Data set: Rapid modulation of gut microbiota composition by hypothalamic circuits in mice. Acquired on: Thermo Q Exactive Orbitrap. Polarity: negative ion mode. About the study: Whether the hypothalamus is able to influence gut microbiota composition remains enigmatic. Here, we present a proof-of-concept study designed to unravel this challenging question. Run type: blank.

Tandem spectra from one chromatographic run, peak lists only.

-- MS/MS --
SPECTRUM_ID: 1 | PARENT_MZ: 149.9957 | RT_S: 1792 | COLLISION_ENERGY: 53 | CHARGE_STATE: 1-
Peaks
	50.068; 0.127
	52.809; 0.127
	90.552; 0.147
	106.006; 0.280
	133.514; 0.173
	149.996; 1.000

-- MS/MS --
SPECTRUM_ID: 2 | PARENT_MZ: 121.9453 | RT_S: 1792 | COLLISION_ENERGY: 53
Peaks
	61.988; 1.000
	91.991; 0.039

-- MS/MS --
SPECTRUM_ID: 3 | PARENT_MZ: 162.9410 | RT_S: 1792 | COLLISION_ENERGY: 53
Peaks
	61.988; 1.000
	91.989; 0.033
	118.994; 0.030

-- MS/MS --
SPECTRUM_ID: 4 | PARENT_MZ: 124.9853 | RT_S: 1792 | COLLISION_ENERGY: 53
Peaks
	58.531; 0.031
	61.988; 1.000
	67.472; 0.031
	81.359; 0.031
	83.964; 0.030
	91.992; 0.042

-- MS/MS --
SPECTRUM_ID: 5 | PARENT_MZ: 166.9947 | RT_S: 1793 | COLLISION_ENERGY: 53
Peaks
	63.998; 0.180
	68.996; 1.000
	91.991; 0.211
	94.079; 0.183

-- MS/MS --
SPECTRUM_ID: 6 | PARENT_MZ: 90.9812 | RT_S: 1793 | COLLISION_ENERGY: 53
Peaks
	51.264; 0.538
	74.253; 0.785
	81.520; 1.000

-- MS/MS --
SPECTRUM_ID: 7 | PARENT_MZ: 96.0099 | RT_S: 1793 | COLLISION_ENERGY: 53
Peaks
	50.003; 0.590
	50.304; 0.145
	51.620; 0.130
	63.490; 0.134
	63.534; 0.137
	68.014; 1.000
	74.675; 0.143
	75.481; 0.173
	96.010; 0.290

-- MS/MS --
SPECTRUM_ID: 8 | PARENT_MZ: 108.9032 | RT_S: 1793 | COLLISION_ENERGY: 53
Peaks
	61.879; 0.374
	71.250; 0.317
	75.860; 0.304
	76.567; 0.309
	87.700; 0.355
	91.991; 1.000

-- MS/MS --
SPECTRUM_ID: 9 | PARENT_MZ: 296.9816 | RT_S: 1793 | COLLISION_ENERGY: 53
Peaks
	68.996; 1.000
	91.990; 0.514
	91.995; 0.258
	106.988; 0.218
	113.915; 0.213
	119.052; 0.368
	120.059; 0.216
	159.200; 0.224
	183.013; 0.618
	250.870; 0.223

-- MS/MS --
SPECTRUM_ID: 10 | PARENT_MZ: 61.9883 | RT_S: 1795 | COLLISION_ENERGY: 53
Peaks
	61.988; 1.000

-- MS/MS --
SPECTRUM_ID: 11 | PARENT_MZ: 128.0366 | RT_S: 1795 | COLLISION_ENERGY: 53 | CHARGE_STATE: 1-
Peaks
	55.335; 0.088
	63.874; 0.096
	70.288; 0.105
	74.149; 0.103
	81.329; 0.103
	86.112; 0.116
	128.037; 1.000

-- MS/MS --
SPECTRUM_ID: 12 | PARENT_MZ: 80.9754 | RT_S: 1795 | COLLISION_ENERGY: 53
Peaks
	50.098; 0.865
	62.764; 0.917
	66.589; 0.925
	72.742; 1.000

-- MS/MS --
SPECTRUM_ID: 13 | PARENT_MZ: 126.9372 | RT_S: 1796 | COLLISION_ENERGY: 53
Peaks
	50.982; 0.075
	82.947; 1.000
	99.071; 0.092

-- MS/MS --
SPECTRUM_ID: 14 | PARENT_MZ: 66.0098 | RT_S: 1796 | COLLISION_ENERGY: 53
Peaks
	50.319; 0.013
	51.816; 0.012
	54.932; 0.014
	61.662; 0.015
	64.234; 0.013
	66.010; 1.000

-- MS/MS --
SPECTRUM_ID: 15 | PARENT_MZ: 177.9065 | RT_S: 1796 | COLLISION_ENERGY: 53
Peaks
	57.084; 0.126
	60.663; 0.130
	61.988; 1.000
	63.175; 0.114
	64.705; 0.142
	94.321; 0.121
	132.471; 0.174

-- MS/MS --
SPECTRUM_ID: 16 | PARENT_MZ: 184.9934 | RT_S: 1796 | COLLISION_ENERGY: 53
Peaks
	51.107; 0.151
	55.614; 0.227
	56.319; 0.189
	58.268; 0.159
	61.046; 0.178
	68.996; 1.000
	86.750; 0.196
	90.651; 0.193
	91.991; 0.353
	153.560; 0.199

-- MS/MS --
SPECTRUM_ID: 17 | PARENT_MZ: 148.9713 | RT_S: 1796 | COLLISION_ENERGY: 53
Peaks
	50.572; 0.352
	59.659; 0.392
	61.988; 1.000
	63.993; 0.790
	91.992; 0.957
	115.327; 0.404
	116.634; 0.411
	127.288; 0.433

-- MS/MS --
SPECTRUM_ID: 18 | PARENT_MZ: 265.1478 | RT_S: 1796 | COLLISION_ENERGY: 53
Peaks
	61.988; 0.816
	91.993; 0.368
	92.031; 0.241
	96.961; 1.000
	115.942; 0.234
	216.888; 0.286

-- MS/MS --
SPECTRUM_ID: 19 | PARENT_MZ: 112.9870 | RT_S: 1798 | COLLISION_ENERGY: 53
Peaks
	68.996; 1.000
	112.987; 0.038

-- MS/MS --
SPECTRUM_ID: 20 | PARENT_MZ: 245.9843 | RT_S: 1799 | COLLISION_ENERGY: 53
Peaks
	61.988; 1.000

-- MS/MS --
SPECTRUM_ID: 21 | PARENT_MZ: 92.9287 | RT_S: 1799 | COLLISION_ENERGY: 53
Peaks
	57.024; 0.176
	64.007; 0.408
	65.015; 0.909
	65.999; 0.229
	69.005; 0.187
	73.886; 0.208
	85.943; 0.186
	92.929; 1.000

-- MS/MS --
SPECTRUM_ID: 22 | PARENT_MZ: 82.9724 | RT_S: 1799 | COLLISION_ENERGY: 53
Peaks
	65.906; 0.753
	78.227; 1.000
	79.293; 0.860

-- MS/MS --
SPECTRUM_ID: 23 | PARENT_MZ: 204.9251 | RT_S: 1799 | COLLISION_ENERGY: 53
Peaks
	61.988; 1.000
	85.051; 0.059
	91.990; 0.064
	94.887; 0.066
	111.872; 0.061
	160.945; 0.064

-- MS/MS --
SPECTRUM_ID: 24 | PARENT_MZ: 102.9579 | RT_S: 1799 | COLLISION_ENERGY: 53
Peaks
	51.202; 0.671
	51.949; 0.748
	54.642; 1.000
	61.988; 0.934
	83.565; 0.809
	84.731; 0.800
	85.003; 0.718

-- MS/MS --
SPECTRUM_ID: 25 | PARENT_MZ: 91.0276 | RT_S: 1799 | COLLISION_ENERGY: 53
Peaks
	52.712; 0.972
	61.942; 0.955
	63.804; 0.976
	70.556; 1.000

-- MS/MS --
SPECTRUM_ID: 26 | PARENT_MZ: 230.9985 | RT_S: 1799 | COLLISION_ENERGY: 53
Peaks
	53.334; 0.136
	54.949; 0.123
	55.206; 0.129
	61.375; 0.121
	68.996; 1.000
	74.211; 0.151
	91.991; 0.199
	100.305; 0.151
	106.216; 0.176
	186.526; 0.151

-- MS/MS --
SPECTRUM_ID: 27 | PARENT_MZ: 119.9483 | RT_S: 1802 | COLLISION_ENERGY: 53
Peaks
	61.988; 1.000

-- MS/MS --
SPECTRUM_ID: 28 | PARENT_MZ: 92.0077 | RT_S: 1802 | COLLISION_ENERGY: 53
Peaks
	55.155; 1.000
	60.081; 0.899
	70.707; 0.870
	77.265; 0.890
	81.037; 0.942

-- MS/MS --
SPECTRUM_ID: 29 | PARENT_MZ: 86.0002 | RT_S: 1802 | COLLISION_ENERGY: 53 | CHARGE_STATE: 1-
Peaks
	86.000; 1.000

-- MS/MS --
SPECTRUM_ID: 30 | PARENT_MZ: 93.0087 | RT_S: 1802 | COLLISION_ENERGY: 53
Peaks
	65.015; 0.784
	65.999; 0.185
	84.922; 0.159
	93.010; 1.000
